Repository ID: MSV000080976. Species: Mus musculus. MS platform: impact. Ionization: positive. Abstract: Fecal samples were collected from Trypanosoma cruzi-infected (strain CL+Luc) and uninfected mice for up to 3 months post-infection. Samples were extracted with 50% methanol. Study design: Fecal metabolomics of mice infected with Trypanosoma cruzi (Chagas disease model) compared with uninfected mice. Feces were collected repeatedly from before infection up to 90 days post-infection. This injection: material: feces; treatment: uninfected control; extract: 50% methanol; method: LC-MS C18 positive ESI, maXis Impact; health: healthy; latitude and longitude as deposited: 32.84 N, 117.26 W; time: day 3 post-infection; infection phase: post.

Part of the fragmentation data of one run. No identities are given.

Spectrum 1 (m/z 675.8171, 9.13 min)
strong (25-100%): 117.095; 175.137; 177.117; 133.090; 99.084; 673.432; 115.078; 673.770; 157.127; 674.107; 595.366; 233.178; 447.292; 89.065

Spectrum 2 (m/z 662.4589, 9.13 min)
strong (25-100%): 117.095; 133.089; 659.438; 175.136; 115.079; 659.766; 99.085; 177.117; 89.064; 87.048; 659.946; 157.125; 565.354; 660.096

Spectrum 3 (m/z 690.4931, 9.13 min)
strong (25-100%): 117.095; 688.110; 688.444; 688.780; 175.135; 447.293; 389.251; 133.091; 505.334; 177.114; 115.078; 157.126; 679.462; 621.414

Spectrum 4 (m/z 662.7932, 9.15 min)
strong (25-100%): 117.095; 133.089; 175.136; 447.291; 115.080; 99.085; 659.436; 659.690; 477.303; 389.249; 157.125; 87.049; 463.294; 177.115

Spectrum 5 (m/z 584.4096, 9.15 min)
strong (25-100%): 447.295; 117.096; 389.254; 505.335; 563.378; 551.342; 299.141; 175.136; 377.218; 133.090; 301.157; 493.296; 331.211; 157.127

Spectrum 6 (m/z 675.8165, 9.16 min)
strong (25-100%): 117.095; 505.336; 133.090; 175.137; 389.252; 447.289; 177.116; 563.379; 673.774; 157.123; 115.080; 99.084; 674.105; 233.179

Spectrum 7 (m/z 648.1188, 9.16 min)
strong (25-100%): 117.094; 133.089; 175.137; 645.091; 177.115; 99.085; 115.080; 447.294; 505.336; 157.126; 87.049; 637.419; 389.251; 645.425

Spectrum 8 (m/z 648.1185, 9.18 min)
strong (25-100%): 117.095; 133.090; 175.137; 505.338; 157.125; 177.117; 389.252; 447.297; 419.262; 115.080; 87.050; 645.094; 89.065; 645.432

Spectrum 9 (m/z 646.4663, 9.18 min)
strong (25-100%): 117.095; 133.090; 175.137; 115.079; 644.760; 157.126; 233.178; 643.417; 363.203; 99.084; 389.251; 177.114; 89.065; 593.386

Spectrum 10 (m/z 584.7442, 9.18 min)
strong (25-100%): 389.252; 447.293; 117.095; 505.336; 563.378; 175.137; 133.092; 313.202; 157.126; 582.866; 331.210; 299.140; 301.160; 377.212

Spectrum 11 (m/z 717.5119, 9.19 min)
strong (25-100%): 117.095; 175.136; 447.295; 389.252; 505.338; 563.379; 157.126; 679.465; 115.079; 233.178; 621.423; 99.084
weak (0-25%): 87.049; 108.092

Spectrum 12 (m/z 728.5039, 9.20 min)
strong (25-100%): 728.500
weak (0-25%): 447.293; 505.335; 389.251; 117.095; 563.376; 621.421; 175.136; 679.461; 233.176; 186.128; 331.211; 157.109; 157.123

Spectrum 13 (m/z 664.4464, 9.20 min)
strong (25-100%): 664.439
weak (0-25%): 117.095; 447.296; 389.252; 505.335; 563.379; 621.419; 133.090; 175.137; 611.362; 144.082; 331.211; 433.265; 549.348

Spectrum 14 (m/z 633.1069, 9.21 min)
strong (25-100%): 117.095; 175.136; 133.089; 630.418; 89.065; 447.292; 389.254; 87.049; 630.079; 115.079; 177.115; 493.298; 99.085; 157.126

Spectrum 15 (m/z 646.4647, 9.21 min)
strong (25-100%): 117.095; 447.295; 175.136; 505.336; 133.089; 563.378; 389.253; 643.416; 644.084; 621.424; 625.379; 644.757; 89.064; 393.210

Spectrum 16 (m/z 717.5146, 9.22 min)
strong (25-100%): 117.095; 175.136; 447.294; 157.126; 505.336; 389.254; 563.378; 233.179; 115.079; 99.085; 133.091; 621.420
weak (0-25%): 108.091; 679.463

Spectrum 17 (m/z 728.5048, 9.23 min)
strong (25-100%): 728.498
weak (0-25%): 447.292; 505.335; 389.252; 117.094; 563.377; 175.136; 621.419; 679.459; 233.176; 157.107; 186.128; 448.299; 331.211

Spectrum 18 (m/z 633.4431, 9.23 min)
strong (25-100%): 117.095; 447.291; 175.136; 563.374; 505.329; 389.251; 133.089; 115.078; 233.176; 99.084; 621.418; 581.354; 87.048; 631.907

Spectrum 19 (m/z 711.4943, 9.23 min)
strong (25-100%): 708.127; 117.095; 133.089; 175.136; 708.466; 707.791; 157.125; 177.115; 89.065; 115.078; 99.085; 233.178; 87.048; 144.081

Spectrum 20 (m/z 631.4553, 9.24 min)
strong (25-100%): 117.094; 447.292; 175.136; 389.250; 133.089; 505.333; 563.373; 621.418; 115.080; 87.049; 177.116; 629.406; 89.064; 523.310

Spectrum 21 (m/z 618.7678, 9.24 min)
strong (25-100%): 117.096; 447.295; 175.136; 133.089; 505.333; 615.739; 389.252; 233.174; 157.126; 89.064; 421.242; 563.377; 115.080; 313.201

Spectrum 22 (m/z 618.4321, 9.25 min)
strong (25-100%): 117.095; 447.294; 389.249; 505.335; 87.049; 133.089; 177.116; 175.135; 99.085; 115.080; 563.374; 157.125; 615.403; 615.742

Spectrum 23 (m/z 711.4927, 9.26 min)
strong (25-100%): 117.095; 707.793; 175.135; 133.090; 708.128; 708.466; 99.084; 89.065; 115.079; 233.178; 177.116; 157.126; 166.093; 505.326

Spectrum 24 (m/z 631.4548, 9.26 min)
strong (25-100%): 117.095; 447.294; 505.331; 389.250; 629.743; 629.409; 175.136; 563.375; 621.413; 133.089; 581.348; 233.177; 349.185; 407.227

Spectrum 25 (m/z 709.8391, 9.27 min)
strong (25-100%): 707.794; 707.461; 708.128; 133.090; 117.094; 175.136; 157.126
weak (0-25%): 177.115; 87.049; 233.177; 115.080; 89.064; 505.332; 99.085

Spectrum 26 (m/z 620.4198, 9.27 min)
strong (25-100%): 620.413
weak (0-25%): 447.292; 117.095; 505.337; 389.255; 175.137; 133.090; 563.379; 595.369; 313.201; 89.064; 177.117; 331.213; 454.286

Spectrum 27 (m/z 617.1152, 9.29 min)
strong (25-100%): 447.295; 389.253; 117.095; 505.336; 175.136; 363.201; 133.089; 157.124; 563.377; 595.368; 331.209; 537.328; 615.066; 614.734

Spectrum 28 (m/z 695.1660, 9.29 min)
strong (25-100%): 133.090; 117.095; 175.136; 693.453; 693.120; 115.079; 692.786; 233.178; 99.084; 177.115; 157.127; 447.287; 87.048; 89.065

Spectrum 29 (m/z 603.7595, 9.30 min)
strong (25-100%): 117.095; 447.293; 175.136; 505.336; 389.252; 563.376; 133.090; 233.177; 157.125; 403.251; 377.215; 115.080; 551.343; 435.256

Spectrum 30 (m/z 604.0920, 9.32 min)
strong (25-100%): 447.295; 117.096; 389.253; 505.336; 563.379; 175.135; 133.090; 551.340; 313.201; 377.217; 233.176; 432.273; 493.299; 435.258
